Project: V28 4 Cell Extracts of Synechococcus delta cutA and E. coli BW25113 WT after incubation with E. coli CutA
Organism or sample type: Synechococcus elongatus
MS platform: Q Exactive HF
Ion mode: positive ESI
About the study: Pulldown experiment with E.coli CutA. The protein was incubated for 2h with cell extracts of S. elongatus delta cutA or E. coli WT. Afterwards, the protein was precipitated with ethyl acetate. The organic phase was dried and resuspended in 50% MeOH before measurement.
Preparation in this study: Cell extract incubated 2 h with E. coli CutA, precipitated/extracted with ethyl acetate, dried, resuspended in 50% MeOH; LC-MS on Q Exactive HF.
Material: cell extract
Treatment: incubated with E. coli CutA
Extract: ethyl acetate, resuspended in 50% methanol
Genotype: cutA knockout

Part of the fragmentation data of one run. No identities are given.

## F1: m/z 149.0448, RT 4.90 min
-----
68.888;14
73.047;32
75.026;30
91.058;100
93.037;43
121.028;41
121.039;15
131.841;13
149.044;45
-----

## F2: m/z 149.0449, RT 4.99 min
-----
73.047;43
75.027;20
91.058;100
93.037;44
121.029;37
149.045;61
-----

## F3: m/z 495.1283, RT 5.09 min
-----
55.013;4
97.058;2
124.938;13
126.953;5
140.168;3
195.882;3
302.976;2
331.104;11
401.145;6
431.157;7
495.128;100
-----

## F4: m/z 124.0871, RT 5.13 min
-----
83.061;7
124.087;100
-----

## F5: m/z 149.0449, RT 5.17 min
-----
73.047;53
75.027;28
91.058;100
93.037;66
93.070;23
103.076;15
110.952;16
121.029;38
149.045;72
-----

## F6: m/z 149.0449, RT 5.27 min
-----
65.039;25
73.035;14
73.047;56
75.027;33
91.058;100
93.037;49
121.028;43
149.045;64
-----

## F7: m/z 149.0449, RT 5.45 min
-----
58.993;15
65.039;24
73.047;57
75.027;43
91.058;100
93.037;50
121.028;54
121.038;23
132.883;17
149.044;47
-----

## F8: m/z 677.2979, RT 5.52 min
-----
303.330;8
409.175;63
443.965;4
471.128;8
621.235;19
677.295;100
-----

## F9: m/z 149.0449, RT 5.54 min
-----
65.039;36
73.048;41
75.026;34
91.058;100
93.037;37
121.028;80
121.038;26
149.045;82
-----

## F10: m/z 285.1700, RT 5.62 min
-----
153.004;10
155.019;22
171.014;100
221.102;7
237.097;19
-----

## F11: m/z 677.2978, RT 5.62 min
-----
181.024;5
253.843;6
409.174;59
471.127;6
587.041;5
621.238;24
662.899;5
677.295;100
-----

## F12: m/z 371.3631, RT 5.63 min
-----
73.047;26
74.097;20
81.070;3
91.058;100
93.037;3
114.074;3
120.057;8
123.117;4
134.111;3
162.076;3
167.054;4
223.097;6
268.978;12
285.010;46
299.060;7
303.017;5
340.320;3
355.070;7
-----

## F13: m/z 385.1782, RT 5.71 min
-----
74.097;16
150.936;8
204.893;8
218.099;32
218.126;35
303.318;12
385.178;100
-----

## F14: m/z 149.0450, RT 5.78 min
-----
61.917;18
65.039;38
73.047;50
75.027;36
91.058;100
93.038;22
93.070;27
121.029;95
121.039;32
149.045;53
-----

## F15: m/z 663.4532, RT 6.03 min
-----
55.028;5
55.031;3
57.071;27
147.117;3
170.041;3
176.962;4
209.824;3
255.242;3
286.893;4
303.336;6
327.079;40
383.140;53
399.926;3
439.203;57
495.266;100
541.795;3
551.329;39
607.386;7
-----

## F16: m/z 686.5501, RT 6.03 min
-----
55.922;4
57.071;40
74.097;100
82.068;4
239.106;7
277.085;8
295.167;5
333.148;6
389.210;17
445.273;11
676.119;4
-----

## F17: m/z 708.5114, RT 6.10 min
-----
55.028;4
57.071;19
74.097;22
91.963;2
303.316;4
308.301;2
327.077;25
383.140;41
439.203;65
495.266;100
495.350;3
551.329;55
607.391;34
622.157;3
663.451;8
-----

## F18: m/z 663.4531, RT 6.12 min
-----
55.028;4
57.071;26
147.116;2
251.046;4
307.110;2
327.078;47
383.140;57
439.203;68
495.265;100
551.328;33
607.391;8
-----

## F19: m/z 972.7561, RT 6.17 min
-----
88.983;2
327.077;20
383.140;40
439.203;57
481.679;2
495.181;3
495.266;100
551.236;4
551.328;51
607.389;29
663.452;6
852.291;3
-----

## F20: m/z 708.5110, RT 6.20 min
-----
55.028;4
57.071;16
218.090;8
327.078;21
383.141;43
439.203;60
495.182;3
495.266;100
551.328;55
607.389;35
663.457;8
-----

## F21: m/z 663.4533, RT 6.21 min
-----
55.028;4
57.071;22
251.047;3
327.078;36
383.140;45
439.203;61
495.265;100
551.328;38
607.391;8
-----

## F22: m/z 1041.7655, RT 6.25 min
-----
144.869;4
303.328;5
379.318;13
420.785;4
685.434;100
794.070;5
-----

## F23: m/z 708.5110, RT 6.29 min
-----
55.028;3
57.071;18
303.327;6
327.078;24
383.141;46
439.203;66
495.180;2
495.266;100
495.351;3
551.328;50
607.391;30
663.453;7
-----

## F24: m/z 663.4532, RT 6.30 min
-----
55.028;3
57.071;28
147.117;3
251.047;3
327.078;46
383.140;58
439.203;72
495.265;100
551.328;34
607.390;8
-----

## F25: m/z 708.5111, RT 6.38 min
-----
57.071;22
303.307;10
303.345;10
327.079;29
383.140;55
439.202;65
495.190;8
495.265;100
551.328;48
607.391;33
-----

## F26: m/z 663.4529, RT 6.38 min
-----
55.028;4
57.071;25
221.160;4
251.047;3
327.078;38
383.140;56
439.203;66
495.182;2
495.265;100
495.350;2
551.328;38
607.391;9
-----

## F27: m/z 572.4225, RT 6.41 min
-----
57.071;11
74.097;100
275.083;2
331.145;8
387.208;12
443.271;27
499.333;9
-----

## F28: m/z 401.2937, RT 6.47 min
-----
74.097;100
183.162;10
292.256;5
303.331;6
340.051;6
-----

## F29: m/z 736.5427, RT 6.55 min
-----
57.071;14
74.097;100
383.142;4
439.203;8
495.265;11
551.327;6
607.385;4
-----

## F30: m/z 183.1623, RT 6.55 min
-----
56.943;7
74.097;100
113.964;32
131.974;15
155.974;5
159.969;6
164.849;7
-----
